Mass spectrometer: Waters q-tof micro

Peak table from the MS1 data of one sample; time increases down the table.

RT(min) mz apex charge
5.22 824.650 2.3e3 -
5.22 849.617 1.8e3 -
5.22 579.442 1.6e3 -
5.23 285.243 6.3e3 -
5.23 750.541 4.6e3 -
5.23 553.531 1.5e3 -
5.23 520.514 1.4e3 -
5.23 561.525 9.5e3 1
5.23 591.535 9.1e3 1
5.23 776.528 2.7e3 -
5.23 804.577 2.0e3 -
5.23 852.647 9.2e3 1
5.23 708.514 2.7e3 -
5.23 718.562 2.3e3 -
5.23 665.458 1.4e3 -
5.24 567.500 5.2e3 1
5.24 746.505 2.5e3 1
5.24 816.568 1.7e3 -
5.24 340.293 4.1e3 -
5.24 842.588 2.1e3 -
5.24 846.604 5.5e3 1
5.24 593.517 5.3e3 1
5.24 1155.975 2.7e3 1
5.24 850.639 2.5e3 -
5.24 1181.988 2.4e3 1
5.24 793.574 2.3e3 -
5.25 783.593 2.7e3 -
5.25 844.607 1.9e3 -
5.25 848.651 9.7e3 -
5.25 524.541 6.0e3 1
5.25 802.566 2.8e3 -
5.25 638.571 2.6e3 -
5.25 721.505 2.4e3 -
5.25 149.024 2.9e3 -
5.26 792.573 5.5e3 -
5.26 892.682 2.1e3 -
5.26 338.342 1.9e3 -
5.26 639.569 1.7e3 -
5.26 849.653 4.1e3 -
5.26 886.624 3.3e3 1
5.26 834.589 2.3e3 -
5.26 892.667 2.1e3 -
5.26 102.128 1.9e3 -
5.26 806.591 1.9e3 -
5.26 912.650 1.8e3 -
5.26 563.540 1.7e3 -
5.26 872.685 1.6e3 -
5.26 821.609 5.8e3 -
5.26 844.583 1.6e3 -
5.27 776.555 4.5e3 1
5.27 825.652 3.8e3 -
5.27 793.590 2.7e3 -
5.27 878.589 8.8e3 -
5.27 846.669 5.0e3 -
5.27 904.601 3.2e3 1
5.27 886.637 3.2e3 1
5.28 852.588 6.3e3 1
5.28 613.557 1.7e3 -
5.28 789.541 1.4e3 -
5.28 820.591 9.2e3 -
5.28 705.561 8.7e3 1
5.28 842.562 1.5e3 -
5.28 731.578 2.4e3 -
5.28 787.614 2.3e3 -
5.29 678.545 5.2e3 1
5.29 916.683 1.9e3 -
5.29 789.770 1.3e3 -
5.29 834.542 2.1e3 -
5.29 787.584 1.7e3 -
5.29 789.449 1.5e3 -
5.29 801.643 1.4e3 -
5.30 823.660 3.8e3 -
5.30 733.568 3.4e3 -
5.30 821.583 2.1e3 -
5.30 785.657 6.3e3 1
5.30 840.562 3.4e3 -
5.30 823.635 8.8e3 -
5.30 799.591 7.4e3 -
5.30 827.643 5.8e3 1
5.30 789.442 1.6e3 1
5.31 804.591 4.4e3 1
5.31 1192.414 2.9e3 -
5.31 554.553 6.0e3 1
5.31 787.658 1.7e3 -
5.31 798.087 1.6e3 -
5.32 788.681 5.4e3 -
5.32 766.605 1.1e4 1
5.32 800.560 7.0e3 1
5.32 759.588 3.4e3 -
5.32 337.275 2.6e3 -
5.32 763.115 1.8e3 -
5.32 781.579 1.7e3 -
5.32 763.271 1.7e3 -
5.33 184.074 1.2e4 1
5.33 679.429 3.1e3 1
5.33 794.585 3.1e3 2
5.33 818.652 2.6e3 -
5.33 1192.901 2.2e3 -
5.33 1178.392 1.9e3 2
5.33 827.634 8.5e3 -
